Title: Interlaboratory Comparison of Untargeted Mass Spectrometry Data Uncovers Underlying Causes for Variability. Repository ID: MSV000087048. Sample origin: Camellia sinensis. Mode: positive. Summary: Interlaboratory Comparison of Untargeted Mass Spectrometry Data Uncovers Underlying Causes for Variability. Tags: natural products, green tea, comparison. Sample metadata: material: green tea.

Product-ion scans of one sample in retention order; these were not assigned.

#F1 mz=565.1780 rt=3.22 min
529.134 2
511.130 4
499.130 2
481.106 2
433.145 3
427.106 2
419.114 4
419.092 4
417.120 2
409.091 3
405.118 3
401.088 3
399.105 2
397.143 2
379.084 2
315.085 12
297.074 2
287.051 4
285.076 4
285.055 3
274.078 4
273.105 2
273.074 39
272.101 20
272.063 17
271.096 82
271.060 100
249.039 4
229.089 3
195.030 8
177.055 3
153.015 3
147.047 2

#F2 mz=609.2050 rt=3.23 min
465.133 6
464.127 17
463.124 65
449.145 3
431.133 2
413.123 5
369.097 3
345.097 4
304.090 7
303.086 50
302.075 17
301.121 3
301.071 100
281.065 2
263.055 4
195.029 3
147.066 2
129.055 6
85.029 6
71.049 2

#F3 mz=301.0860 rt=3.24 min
286.047 6
285.074 6
219.065 4
201.056 2
179.034 18
178.058 11
177.055 100
163.075 4
154.021 6
153.019 82
151.076 4
145.029 4
137.061 3

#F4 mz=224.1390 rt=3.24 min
199.073 3
177.124 3
167.071 3
166.056 10
165.090 4
165.055 100
164.073 4
163.073 28
147.045 4
141.958 4
141.937 3
121.065 31
119.051 6
115.056 4
97.969 5
93.070 37
91.053 6
83.049 3
79.054 7
58.064 4

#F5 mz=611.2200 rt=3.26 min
465.139 4
449.145 6
431.133 5
414.126 2
413.124 9
395.112 3
369.098 6
345.097 8
327.086 2
315.087 2
305.091 3
304.090 19
303.138 3
303.087 100
302.074 4
301.070 4
281.066 4
263.056 9
245.045 3
219.029 4
195.030 7
177.055 4
153.019 5
147.066 4
129.055 10
85.029 9
71.049 3

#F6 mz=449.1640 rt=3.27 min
431.132 10
414.126 7
413.124 35
413.083 4
396.117 6
395.113 25
395.076 3
370.104 9
369.097 27
353.101 3
346.096 3
345.097 21
327.086 9
316.084 3
315.086 16
304.087 6
303.086 45
288.093 3
287.090 10
287.065 5
287.051 12
285.079 3
281.065 10
273.075 13
264.061 11
263.055 100
246.049 7
245.046 31
219.028 26
195.029 37
177.054 17
153.019 8
129.055 14
85.028 11
71.050 3
69.033 4

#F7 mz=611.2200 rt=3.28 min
466.143 2
465.138 6
449.144 5
431.133 6
414.129 2
413.122 8
395.112 3
369.096 7
345.095 7
327.087 2
315.086 2
305.093 3
304.090 17
303.086 100
302.074 5
301.070 5
281.065 5
263.055 10
245.043 4
219.030 4
195.029 7
177.055 4
153.018 5
147.066 4
129.056 11
85.028 9
71.049 4

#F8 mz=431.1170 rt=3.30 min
415.094 3
414.090 19
413.087 71
396.081 2
395.076 9
387.071 7
385.093 4
371.064 4
370.064 23
369.061 100
368.083 4
367.082 17
351.050 3
341.065 6
339.087 7
330.069 7
329.065 39
327.049 9
325.035 3
323.055 4
315.050 9
313.070 3
311.057 3
300.058 4
299.055 19
273.075 8
271.096 3
271.060 9

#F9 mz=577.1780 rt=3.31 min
433.102 6
432.100 25
431.097 100
415.093 4
414.089 21
413.087 81
395.076 4
387.071 5
385.091 2
370.063 9
369.060 40
367.080 7
339.086 2
330.069 3
329.065 17
327.050 3
315.049 4
299.055 6
129.055 3
85.029 3

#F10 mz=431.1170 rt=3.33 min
415.095 4
414.089 22
413.087 84
397.079 5
395.076 17
387.072 8
385.088 3
371.076 4
370.064 30
369.059 100
368.084 6
367.081 30
353.061 5
351.051 4
349.068 3
341.065 8
339.098 5
339.081 7
330.071 7
329.065 44
327.047 9
325.067 4
325.038 4
323.058 4
315.045 8
313.078 5
311.055 5
300.056 6
299.054 31
273.074 18
272.098 9
272.067 5
271.098 47
271.059 28
229.088 4
195.087 5

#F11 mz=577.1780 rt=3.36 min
435.122 2
434.116 20
433.114 100
431.099 11
416.106 6
415.103 26
414.089 2
413.086 8
398.097 9
397.092 47
379.084 2
369.064 3
368.084 4
367.081 18
343.082 8
313.071 6
285.074 2
129.055 3
85.029 3

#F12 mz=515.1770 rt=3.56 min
304.090 5
303.087 22
285.076 3
178.059 12
177.093 3
177.055 100
145.029 2
127.040 2
109.029 3

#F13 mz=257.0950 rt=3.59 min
243.066 12
242.056 8
240.073 6
239.069 18
225.056 3
215.071 58
212.077 2
211.075 10
199.070 3
198.063 2
197.060 23
187.075 30
185.061 8
176.964 2
171.080 8
169.065 17
163.039 6
159.081 38
153.070 2
148.048 5
147.044 53
138.027 8
137.060 2
137.024 100
136.931 4
131.086 3
123.044 2
121.028 5
119.050 3
107.049 6
97.029 3
93.035 4

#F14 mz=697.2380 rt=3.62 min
299.090 4
280.089 3
279.087 19
262.080 15
261.076 100
258.084 3
257.081 17
243.066 8
216.073 3
215.071 16
197.059 2
187.077 3
168.038 3
167.035 31
159.081 8
148.048 4
147.045 50
119.049 2
97.029 30

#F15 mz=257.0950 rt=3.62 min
243.064 16
242.056 4
240.075 3
239.071 11
216.978 9
215.071 100
212.080 3
211.075 8
199.076 3
197.061 43
187.076 44
185.060 17
171.080 15
169.065 26
163.040 3
159.081 66
157.064 6
153.068 4
149.025 4
147.045 48
143.086 2
141.070 4
138.030 2
137.024 63
136.931 2
131.088 6
123.048 2
121.029 9
119.050 2
107.052 5
97.029 3
93.033 6

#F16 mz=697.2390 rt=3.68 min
280.090 3
279.087 20
263.081 2
262.080 16
261.076 100
258.084 2
257.081 12
243.066 9
216.075 2
215.071 16
197.059 2
187.074 3
168.039 3
167.035 32
159.081 8
148.048 4
147.045 37
97.029 24

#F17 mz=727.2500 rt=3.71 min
310.099 4
309.097 26
293.092 2
292.090 17
291.087 100
273.077 9
257.081 11
255.065 3
246.085 3
245.080 18
227.070 3
217.087 4
207.066 2
189.091 3
178.059 9
177.055 77
168.038 8
167.035 79
145.030 4
97.030 23

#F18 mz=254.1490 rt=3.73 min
242.059 9
240.065 38
239.071 14
212.072 15
211.074 15
163.039 6
147.045 60
137.024 100
129.054 7
123.045 6

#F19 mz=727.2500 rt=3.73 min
310.098 4
309.099 22
292.090 14
291.086 74
273.075 12
258.086 6
257.082 28
255.067 4
246.080 3
245.082 14
227.074 3
217.089 3
207.066 3
189.090 3
189.055 3
178.059 13
177.055 100
168.039 5
167.035 58
145.029 7
97.029 23

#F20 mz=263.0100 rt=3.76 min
223.041 2
207.064 3
199.052 11
191.070 2
165.057 5
161.061 2
160.975 8
159.989 2
158.978 100
137.061 2
135.082 2
127.007 9
125.098 5
123.080 3
83.050 3

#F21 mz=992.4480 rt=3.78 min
977.388 10
976.400 41
975.396 100
974.403 88
965.424 8
964.420 17
958.375 6
957.380 10
956.380 4
949.400 6
948.400 13
947.394 18
946.414 5
931.390 6
930.374 9
929.389 10
902.387 7
892.373 5
891.362 8
812.324 8
794.314 6
789.326 16
788.326 31
772.304 11
771.303 22
770.312 10
760.332 5
744.306 6
743.303 10
688.281 8
687.277 19
659.283 5
609.236 6
608.235 14
580.239 9
505.207 4

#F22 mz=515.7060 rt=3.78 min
507.190 7
498.256 3
494.690 12
494.187 26
493.681 57
493.174 3
484.679 3
480.177 4
479.177 4
473.106 3
472.184 3
472.119 4
471.676 12
457.206 6
456.211 4
442.653 4
434.657 3
420.160 6
400.138 5
398.113 3
396.180 3
383.133 4
367.661 3
355.155 3
304.086 5
303.085 34
285.078 7
233.080 4
179.064 4
178.058 17
177.055 100
159.097 4
136.078 3
127.039 4

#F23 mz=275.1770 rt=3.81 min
261.146 7
260.199 8
259.188 10
237.064 13
235.026 5
233.150 6
222.142 9
205.020 7
201.046 12
201.010 7
195.934 10
195.039 6
194.929 6
193.928 12
193.052 10
192.961 5
173.092 7
164.080 10
159.118 5
157.101 6
151.075 5
149.097 7
147.117 6
147.090 7
147.045 100
138.061 8
137.061 30
135.081 6
133.101 6
124.048 12
123.044 12
119.086 10
110.976 7
107.047 7
105.072 6
97.029 9

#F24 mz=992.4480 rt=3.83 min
977.414 7
976.396 39
975.439 27
975.397 76
974.401 100
965.427 11
964.410 15
958.381 11
957.389 11
956.386 11
950.427 7
949.433 9
949.376 10
948.416 28
947.397 9
946.406 13
932.401 10
931.412 10
931.378 9
930.389 15
929.419 7
929.370 6
913.386 7
892.362 7
812.328 16
794.304 9
789.328 9
788.350 10
788.319 30
771.304 12
688.286 13
687.280 35
608.241 15
522.233 13
306.148 9
181.097 7

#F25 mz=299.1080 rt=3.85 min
285.070 20
284.118 5
284.069 100
261.001 5
259.161 5
258.086 8
257.080 10
219.982 5
215.144 6
203.033 5
188.947 4
177.079 5
176.959 5
163.073 14
137.026 7
107.049 10

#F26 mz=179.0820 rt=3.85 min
165.094 3
165.017 4
164.081 3
164.048 6
163.077 16
161.097 4
161.057 3
153.062 4
151.079 3
148.051 6
148.040 3
147.045 100
146.071 7
141.984 3
141.962 16
137.967 6
137.061 31
135.081 4
133.065 9
123.079 3
120.055 5
119.048 18
118.084 3
113.981 3
113.964 3
108.090 3
105.071 9
100.958 13
100.933 4
98.985 6
98.962 47
97.969 48
95.974 3
95.048 3
91.056 14
56.968 4

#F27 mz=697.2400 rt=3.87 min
280.093 2
279.087 10
262.079 5
261.077 26
258.086 10
257.081 51
244.070 5
243.066 22
215.069 4
167.035 8
148.048 10
147.045 100
137.024 4
119.050 2
97.030 9

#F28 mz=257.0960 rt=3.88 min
243.063 9
242.058 8
240.068 8
239.069 15
219.170 2
216.985 2
216.055 2
215.071 30
211.077 14
197.060 13
196.989 2
195.101 4
189.002 2
187.077 22
185.063 3
183.080 2
177.088 3
176.962 4
171.083 6
169.065 10
163.074 20
163.039 8
159.082 19
148.048 8
147.045 67
139.029 2
138.027 9
137.062 3
137.024 100
136.931 7
131.090 2
123.043 4
119.050 4
117.035 2

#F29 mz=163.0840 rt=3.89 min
149.027 7
145.065 5
145.033 7
142.973 3
142.964 3
139.045 6
135.081 18
135.043 8
131.051 13
125.959 7
125.063 4
124.957 100
123.081 7
122.966 6
122.039 3
121.961 3
121.106 4
121.065 4
121.026 6
119.086 6
117.070 5
111.031 4
110.059 5
107.085 9
107.051 5
107.038 4
105.070 6
103.056 9
94.947 5
91.053 13
84.961 13
83.929 8
80.024 5
79.054 4
65.039 6
55.028 18

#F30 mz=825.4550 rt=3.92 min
650.397 6
649.395 14
473.363 6
457.359 6
456.355 32
455.352 100

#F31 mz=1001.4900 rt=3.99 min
827.441 4
826.447 3
825.429 12
807.421 6
807.395 3
792.360 3
790.402 3
789.412 5
651.402 4
650.396 19
649.393 50
645.367 3
633.388 7
632.387 40
631.383 100
615.384 4
614.379 29
613.376 74
596.365 2
595.362 2
488.374 3
488.343 7
487.341 22
485.334 2
485.313 2
470.336 15
469.332 44
467.317 6
451.320 3
438.305 2
437.308 3
177.044 3
159.027 6
141.018 3

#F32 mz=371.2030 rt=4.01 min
339.158 2
313.148 5
307.130 6
247.134 5
221.118 3
218.126 8
217.123 53
215.106 4
208.106 6
207.102 35
204.112 4
203.107 18
194.089 14
193.086 100
191.108 4
189.093 4
185.098 7
181.085 3
179.071 2
178.095 2
177.091 14
175.075 5
168.074 6
167.070 52
164.079 5
163.076 54
161.060 5
157.100 2
151.076 2
150.065 2
149.060 27
138.065 4
137.060 35
131.050 4
124.047 2
123.045 37

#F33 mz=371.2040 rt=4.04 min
353.065 3
339.157 2
313.147 4
307.133 5
249.112 2
247.140 3
247.126 4
221.120 3
218.127 6
217.123 50
215.107 6
208.105 4
207.102 25
203.109 11
194.089 12
193.087 100
191.106 4
189.091 4
185.095 6
181.086 2
179.072 6
177.091 13
175.076 4
168.073 5
167.071 47
164.081 5
163.076 43
161.061 3
153.056 3
149.061 17
138.058 2
137.061 34
131.048 2
129.070 3
123.044 19
105.072 3

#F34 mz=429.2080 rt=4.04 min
414.194 3
412.160 3
410.224 4
400.195 3
395.085 4
395.061 3
391.215 4
371.198 3
371.161 3
367.075 4
342.659 3
310.149 3
299.086 7
285.078 4
271.069 4
270.085 12
269.081 100
259.028 4
237.059 4
235.132 3
194.111 3
179.072 4
163.081 3
159.064 5
137.063 7
137.055 3
136.062 4
135.118 4

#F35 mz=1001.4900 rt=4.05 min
827.439 4
826.431 10
825.426 18
808.420 2
807.405 2
663.376 5
661.364 2
651.400 5
650.398 28
649.394 64
646.372 3
645.357 7
633.393 7
632.385 43
631.385 100
613.369 9
504.338 6
503.339 24
489.349 4
488.344 18
487.342 59
486.329 9
485.328 33
471.336 5
470.336 33
469.332 87
467.313 3
451.322 7
261.065 2

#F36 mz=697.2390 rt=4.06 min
420.137 2
419.134 8
299.092 4
279.087 10
262.080 12
261.076 71
259.087 2
258.085 17
257.128 3
257.082 100
243.066 6
216.074 2
215.071 17
197.060 2
187.076 3
168.038 2
167.035 23
159.081 6
148.048 4
147.045 46
137.024 10
97.029 14

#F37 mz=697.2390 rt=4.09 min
419.134 9
299.093 3
279.087 10
262.079 11
261.076 64
258.085 17
257.128 3
257.081 100
243.065 5
216.074 2
215.071 15
187.076 2
168.038 2
167.035 20
159.081 6
148.048 4
147.045 39
137.024 7
97.029 12

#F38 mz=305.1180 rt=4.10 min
204.039 12
203.035 100

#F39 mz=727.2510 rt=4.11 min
419.135 7
309.097 12
292.090 11
291.087 62
273.077 5
259.087 2
258.085 17
257.082 100
246.085 2
245.082 15
189.091 3
178.059 9
177.056 68
168.038 4
167.035 46
147.045 3
145.029 2
137.024 6
97.029 10

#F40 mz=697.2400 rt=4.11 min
419.132 10
299.091 3
280.088 3
279.087 12
262.080 10
261.076 71
259.087 2
258.084 19
257.081 100
243.066 7
216.076 2
215.071 15
168.039 2
167.034 22
159.081 4
148.049 4
147.045 43
137.024 8
97.029 14
